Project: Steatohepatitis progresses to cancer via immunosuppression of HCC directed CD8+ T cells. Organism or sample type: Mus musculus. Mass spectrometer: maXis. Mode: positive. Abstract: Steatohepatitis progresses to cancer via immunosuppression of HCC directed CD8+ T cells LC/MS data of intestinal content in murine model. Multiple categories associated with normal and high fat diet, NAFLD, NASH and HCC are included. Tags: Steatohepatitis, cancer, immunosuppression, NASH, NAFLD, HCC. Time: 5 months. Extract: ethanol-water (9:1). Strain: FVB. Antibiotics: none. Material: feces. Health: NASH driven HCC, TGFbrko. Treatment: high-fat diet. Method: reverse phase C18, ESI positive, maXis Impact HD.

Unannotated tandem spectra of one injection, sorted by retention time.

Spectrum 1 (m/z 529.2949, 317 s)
strong (>30%): 529.294
medium (5-30%): 118.085 155.096 307.187 353.205 393.280 411.291 447.241
weak (<5%): 124.042 130.052 137.091 144.104 173.095 211.152 241.160 350.041 353.251 379.256 390.265 501.282 526.267 527.304

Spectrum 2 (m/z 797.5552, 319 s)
strong (>30%): 353.246 371.256 389.265
medium (5-30%): 253.195 279.231 311.197 335.234 337.254 354.247 355.260 372.259 373.268 374.274 390.270 391.284 407.276
weak (<5%): 225.162 245.155 301.206 435.231

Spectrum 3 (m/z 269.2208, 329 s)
strong (>30%): 129.103 269.221
medium (5-30%): 84.083 101.064 130.108 159.117 166.830 167.106 180.082 223.174 241.074 247.114 251.203 265.112 267.133
weak (<5%): 212.137 213.090 229.071 232.129 245.140

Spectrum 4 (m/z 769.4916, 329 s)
strong (>30%): 279.231 373.274
medium (5-30%): 209.152 280.234 353.248 355.262 356.266 371.257 372.260 374.274 389.268 391.282 409.293
weak (<5%): 359.182 360.184

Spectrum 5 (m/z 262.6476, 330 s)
strong (>30%): 215.117 223.116 224.123 233.127 241.125 242.138
medium (5-30%): 109.098 124.064 135.118 149.098 160.061 166.083 177.055 189.040 200.117 206.109 217.068 232.129 238.090 241.101 254.144 261.147

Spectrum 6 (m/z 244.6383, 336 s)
strong (>30%): 224.127 233.129 242.135
medium (5-30%): 203.058 215.119 233.843
weak (<5%): 79.051 105.071 148.030 181.091 192.779 233.101

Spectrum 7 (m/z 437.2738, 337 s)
strong (>30%): 355.262 356.259 427.192
medium (5-30%): 133.093 184.124 199.147 267.205 276.200 338.314 353.200 357.272 373.269 401.266 409.177 409.733 410.160 411.223 419.246 419.298 430.235 435.243 435.354

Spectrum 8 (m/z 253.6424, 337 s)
strong (>30%): 233.134 242.134 251.139
medium (5-30%): 127.040 131.093 145.100 169.070 173.084 196.171 197.089 200.076 204.084 206.118 213.108 215.114 224.127 225.128 229.110 236.860 237.137 241.117 243.169

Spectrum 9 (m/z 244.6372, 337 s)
strong (>30%): 224.124 233.130 242.135
medium (5-30%): 81.070 206.115 215.120
weak (<5%): 170.076

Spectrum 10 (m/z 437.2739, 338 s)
strong (>30%): 355.262 373.282 427.190
medium (5-30%): 199.117 204.176 241.192 267.207 319.230 333.168 335.186 353.205 356.267 375.808 382.743 389.154 407.171 410.242 419.268 426.177 429.233 435.278 435.327

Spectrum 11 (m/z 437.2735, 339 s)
strong (>30%): 355.262 409.175
medium (5-30%): 121.099 203.091 204.176 276.200 317.179 335.188 337.244 353.196 356.265 359.174 381.323 391.163 400.229 401.243 410.765 417.326 418.249 425.179 434.291 435.297

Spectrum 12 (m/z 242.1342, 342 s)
strong (>30%): 224.126 233.130 242.136
medium (5-30%): 107.082 190.092 191.102 215.115 227.101
weak (<5%): 128.062 135.121 141.023 141.055 157.070 165.027 170.081 172.070 177.087 180.076 204.107 210.107 227.831 228.886

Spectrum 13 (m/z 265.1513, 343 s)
strong (>30%): 224.126 233.130 242.134
medium (5-30%): 81.072 108.052 117.068 140.015 153.075 155.088 163.999 170.102 179.062 179.944 185.134 196.089 215.119 216.123 217.122 235.113 242.100 245.144 251.142

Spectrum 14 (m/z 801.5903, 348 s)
strong (>30%): 355.262 357.279 373.272
medium (5-30%): 135.117 221.152 337.251 353.248 356.266 358.279 374.274 389.268 391.278 409.290 410.295 415.277 431.249 449.257 801.588
weak (<5%): 161.133 213.163 392.287 410.329

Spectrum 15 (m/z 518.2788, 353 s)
strong (>30%): 431.246 449.256 450.260 467.266 495.263
medium (5-30%): 203.053 395.222 413.237 414.242 432.245 435.248 451.256 465.242 466.253 468.271 469.286 477.252 485.269 496.269 501.216 513.270 515.358

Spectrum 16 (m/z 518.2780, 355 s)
strong (>30%): 431.250 449.255 467.267 495.262
medium (5-30%): 173.132 219.137 413.233 414.244 432.249 433.254 447.244 450.266 465.249 468.269 477.259 493.247 496.265 497.261 501.291 515.297 515.364 518.272

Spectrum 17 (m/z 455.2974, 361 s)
strong (>30%): 455.300
medium (5-30%): 79.056 113.061 119.087 145.098 151.114 157.105 159.123 181.096 189.130 255.174 271.217 277.212 279.221 389.262 413.244 414.297 421.258 427.656 439.355 453.193 453.254

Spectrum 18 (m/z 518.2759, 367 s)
strong (>30%): 413.233 431.245 449.256 467.270 495.263
medium (5-30%): 132.102 355.265 371.255 373.272 391.284 395.229 414.237 447.243 450.256 465.250 468.263 496.272 497.258 503.346 515.311 515.368 516.369

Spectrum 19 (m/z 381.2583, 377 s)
strong (>30%): 379.245 381.256
medium (5-30%): 109.107 135.082 136.085 139.075 144.106 161.138 171.119 175.095 203.099 221.108 263.200 267.136 279.233 285.183 289.102 361.231 361.267 363.296 379.182 379.294

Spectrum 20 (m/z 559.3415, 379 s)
strong (>30%): 559.340
medium (5-30%): 121.865 144.100 147.119 161.137 163.143 191.140 239.175 243.218 277.131 337.239 357.282 391.209 414.286 447.257 449.242 471.302 538.353 540.377 556.315 557.292 557.357

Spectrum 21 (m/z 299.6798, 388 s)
strong (>30%): 224.123 247.144 256.151 265.153 280.263
medium (5-30%): 81.071 98.977 159.115 161.135 196.112 209.128 214.129 215.116 220.132 233.135 238.140 247.299 266.158 268.161 274.155 277.166 286.172

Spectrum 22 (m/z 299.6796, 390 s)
strong (>30%): 229.130 233.143 238.139 247.146 256.152 265.125 265.155 280.261
medium (5-30%): 96.084 135.076 187.102 210.142 211.131 216.123 220.140 250.148 256.108 257.142 263.186 274.163 277.189 278.700

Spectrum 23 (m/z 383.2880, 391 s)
strong (>30%): 159.113 161.134 312.668 365.275 383.289
medium (5-30%): 86.099 103.099 127.146 133.102 167.106 215.172 237.162 254.199 257.083 293.207 319.247 329.248 347.259 349.203 365.322 381.136 381.236

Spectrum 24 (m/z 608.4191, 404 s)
strong (>30%): 357.278 413.236 431.247 449.257 608.420
medium (5-30%): 133.100 161.130 175.150 215.178 321.261 339.263 358.281 359.279 395.223 414.241 432.250 450.262 467.267 468.266 599.414 599.923
weak (<5%): 195.138

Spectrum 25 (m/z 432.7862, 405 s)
strong (>30%): 357.278 412.275 412.775 413.238 421.279 431.244
medium (5-30%): 149.131 161.133 261.181 275.195 358.278 394.262 394.770 395.226 396.229 403.265 403.769 404.271 413.276 414.239 421.779 422.285

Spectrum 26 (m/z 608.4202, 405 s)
strong (>30%): 357.276 431.247 449.256 608.420
medium (5-30%): 243.213 358.282 395.223 413.237 414.239 432.252 447.237 450.261 467.265 468.271 599.414 599.920
weak (<5%): 135.117 161.130 195.137 339.267 396.225 412.269

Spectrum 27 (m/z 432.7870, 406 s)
strong (>30%): 357.277 403.268 412.272 412.772 413.235 421.278 431.246
medium (5-30%): 147.119 161.131 175.147 177.128 195.135 275.200 358.282 394.260 394.762 395.222 403.773 414.242 414.770 415.215 421.775

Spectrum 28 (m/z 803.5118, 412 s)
strong (>30%): 329.244 347.254 411.215 415.279
medium (5-30%): 307.263 308.265 330.249 348.258 357.280 358.282 375.289 408.310 410.325 412.219 413.262 416.282 433.293 608.422
weak (<5%): 803.522

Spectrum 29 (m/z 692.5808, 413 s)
strong (>30%): 282.277 300.288
medium (5-30%): 252.270 264.268 283.281 301.290 357.277
weak (<5%): 302.293

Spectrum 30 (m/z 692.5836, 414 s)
strong (>30%): 282.278 300.288
medium (5-30%): 252.266 264.263 283.281 301.291

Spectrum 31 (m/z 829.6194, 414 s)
strong (>30%): 299.256 357.278 440.275
medium (5-30%): 300.261 307.262 358.279 375.287 383.292 401.300 419.311 422.267 441.278
weak (<5%): 268.261 308.266

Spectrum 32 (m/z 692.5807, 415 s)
strong (>30%): 282.278 283.281 300.289
medium (5-30%): 301.291

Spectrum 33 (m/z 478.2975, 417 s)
strong (>30%): 337.272
medium (5-30%): 133.100 143.107 184.072 205.110 228.971 233.158 337.212 338.276 339.275 457.776 474.312 475.324 476.270 476.315
weak (<5%): 147.116 150.163 263.233 307.258 319.250 347.260 413.243

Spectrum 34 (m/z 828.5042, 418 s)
strong (>30%): 299.257 440.277
medium (5-30%): 268.262 300.262 307.263 308.266 422.266 441.280
weak (<5%): 379.223

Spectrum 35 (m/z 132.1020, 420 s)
strong (>30%): 86.098 132.100
medium (5-30%): 87.104
weak (<5%): 113.967

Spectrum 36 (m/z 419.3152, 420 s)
strong (>30%): 383.293 401.304 419.312
medium (5-30%): 109.101 117.067 122.110 147.117 159.116 161.131 173.133 185.134 199.147 213.166 221.154 223.169 225.160 279.227 337.252 384.297 385.309 399.309 402.314

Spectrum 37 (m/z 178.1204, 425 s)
strong (>30%): 178.121
medium (5-30%): 104.054 119.050 121.067 132.080 160.065

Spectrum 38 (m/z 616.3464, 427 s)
strong (>30%): 286.070 616.351
medium (5-30%): 109.029 123.118 149.100 207.010 219.173 228.152 243.025 267.137 287.072 303.121 336.191 356.194 495.310 581.236 598.326 600.356 600.429 606.849 614.340 614.458

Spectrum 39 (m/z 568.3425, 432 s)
strong (>30%): 184.072 568.340
medium (5-30%): 86.098 104.109 124.998 185.076 507.252 550.338 566.316
weak (<5%): 207.139 374.278 508.256 566.371

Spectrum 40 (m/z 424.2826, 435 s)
strong (>30%): 252.264 424.278
medium (5-30%): 121.106 132.090 137.131 142.942 165.094 183.114 193.130 197.914 201.158 270.277 289.256 295.940 307.167 324.668 386.264 406.217 406.277 408.144 408.317 422.322

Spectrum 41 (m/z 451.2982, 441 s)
strong (>30%): 179.047 313.273
medium (5-30%): 81.072 109.102 135.117 162.023 163.147 239.234 314.275 436.291 449.297 451.300
weak (<5%): 95.083 144.011 216.066 300.820 433.294

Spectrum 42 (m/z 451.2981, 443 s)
strong (>30%): 179.047 313.273
medium (5-30%): 162.021 282.280 314.275 393.240 436.283 451.298
weak (<5%): 123.117

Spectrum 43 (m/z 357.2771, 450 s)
strong (>30%): 357.275
medium (5-30%): 81.072 109.100 121.105 123.112 133.098 137.100 147.115 149.133 157.120 159.116 161.131 181.123 184.081 225.175 248.165 249.184 268.226 275.196 321.277 339.283 341.253

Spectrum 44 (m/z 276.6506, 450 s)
strong (>30%): 81.074 95.087 123.117 136.927 137.126 143.052 147.119 165.124 189.080 203.143 205.149 208.910 209.118 217.055 241.057 241.197 243.207 244.137 254.151 263.176 269.992 275.149

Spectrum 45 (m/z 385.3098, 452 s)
strong (>30%): 147.116 159.116 385.306
medium (5-30%): 105.070 108.012 135.118 135.129 156.094 157.104 160.122 173.135 179.052 185.132 213.165 215.175 216.147 231.184 243.209 263.232 353.269 365.312 383.328

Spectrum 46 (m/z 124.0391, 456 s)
strong (>30%): 124.038 124.087
medium (5-30%): 123.209
weak (<5%): 124.142 124.415

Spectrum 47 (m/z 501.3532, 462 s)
strong (>30%): 499.374 501.354
medium (5-30%): 459.247 460.247 499.323
weak (<5%): 147.076 149.093 195.002 197.100 231.171 262.154 313.273 337.266 339.288 452.415 464.344 481.353 484.290 498.346 498.422 499.278 499.432

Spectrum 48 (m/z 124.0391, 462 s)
strong (>30%): 124.040
weak (<5%): 80.051

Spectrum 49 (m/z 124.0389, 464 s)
strong (>30%): 124.040
medium (5-30%): 80.054

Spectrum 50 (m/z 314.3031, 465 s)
strong (>30%): 314.302
medium (5-30%): 112.123 123.081 139.110 149.131 154.128 155.103 187.149 196.126 214.959 238.232 251.130 261.142 268.297 284.136 284.290 285.300 295.229 296.293 302.705 312.162 312.249

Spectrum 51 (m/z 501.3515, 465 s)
strong (>30%): 499.375 501.353
medium (5-30%): 313.270 339.289 459.249 499.329
weak (<5%): 98.985 119.086 126.021 137.094 183.872 295.238 314.270 337.277 443.250 445.278 445.321 449.265 483.286 483.328 498.302 498.436

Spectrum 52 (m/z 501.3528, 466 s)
strong (>30%): 501.353
medium (5-30%): 313.275 459.244 499.372
weak (<5%): 120.960 126.020 126.066 161.128 164.161 200.100 222.234 229.160 234.017 251.191 260.267 301.170 333.218 339.288 348.190 375.279 467.286 499.301

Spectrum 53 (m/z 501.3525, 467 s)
strong (>30%): 501.354
medium (5-30%): 459.247 499.380
weak (<5%): 95.085 127.087 145.083 155.087 157.100 161.131 187.144 191.146 289.122 313.266 327.038 339.287 440.165 452.338 467.274 485.298 487.351 491.836 498.350

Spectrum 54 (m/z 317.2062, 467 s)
strong (>30%): 317.206
medium (5-30%): 119.083 206.122 254.275 295.168 296.182 315.194 315.309
weak (<5%): 129.895 135.120 149.057 159.120 176.029 189.189 279.151 279.223 291.168 297.300 301.224 307.162 308.207 314.152

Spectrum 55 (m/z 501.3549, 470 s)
strong (>30%): 499.373 501.353
medium (5-30%): 499.323
weak (<5%): 101.077 122.029 201.166 221.097 241.156 277.220 337.276 339.279 341.288 381.268 416.320 432.495 447.354 459.244 484.321 498.322 498.365 499.205 499.265

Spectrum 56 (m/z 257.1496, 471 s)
strong (>30%): 257.146
medium (5-30%): 91.059 109.104 167.024 179.179 188.101 209.980 213.077 214.050 216.132 229.073 239.243 241.188 246.003 246.151 246.988 255.230
weak (<5%): 153.160

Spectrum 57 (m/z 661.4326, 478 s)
strong (>30%): 229.153 661.436
medium (5-30%): 230.154 339.287 367.279 389.179 659.414

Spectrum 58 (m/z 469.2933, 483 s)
strong (>30%): 155.010 173.019 229.045 469.292
medium (5-30%): 98.986 327.287 395.255 467.391
weak (<5%): 156.012 297.282 450.291

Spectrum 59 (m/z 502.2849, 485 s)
strong (>30%): 433.261 451.272 452.277 479.266 499.342 500.380
medium (5-30%): 312.165 328.294 397.238 415.251 416.253 434.265 455.268 461.256 480.272 481.371 499.292 500.294 500.336
weak (<5%): 453.290 469.321 481.272

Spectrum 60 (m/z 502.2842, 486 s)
strong (>30%): 415.255 433.263 451.272 479.266 499.340 499.370
medium (5-30%): 99.084 117.067 124.041 327.291 329.298 397.236 398.239 416.249 434.262 435.277 452.280 481.270 484.410 486.326 499.257 500.379

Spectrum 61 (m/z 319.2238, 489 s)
strong (>30%): 319.221
medium (5-30%): 99.081 151.044 155.088 177.133 177.163 197.066 229.118 249.162 261.218 273.147 279.147 284.209 288.157 294.131 317.209
weak (<5%): 111.117 123.114 159.118 200.029 226.007 245.954

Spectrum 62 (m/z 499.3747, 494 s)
strong (>30%): 499.375
medium (5-30%): 327.296 328.289 415.253 433.267 451.275 479.272 497.351
weak (<5%): 97.028 124.041 310.670 329.239 331.259 340.281 397.241 461.314 463.332 481.274 482.364 496.366 496.396 497.300

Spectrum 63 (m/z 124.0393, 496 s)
strong (>30%): 124.039
medium (5-30%): 124.087
weak (<5%): 123.118 124.006
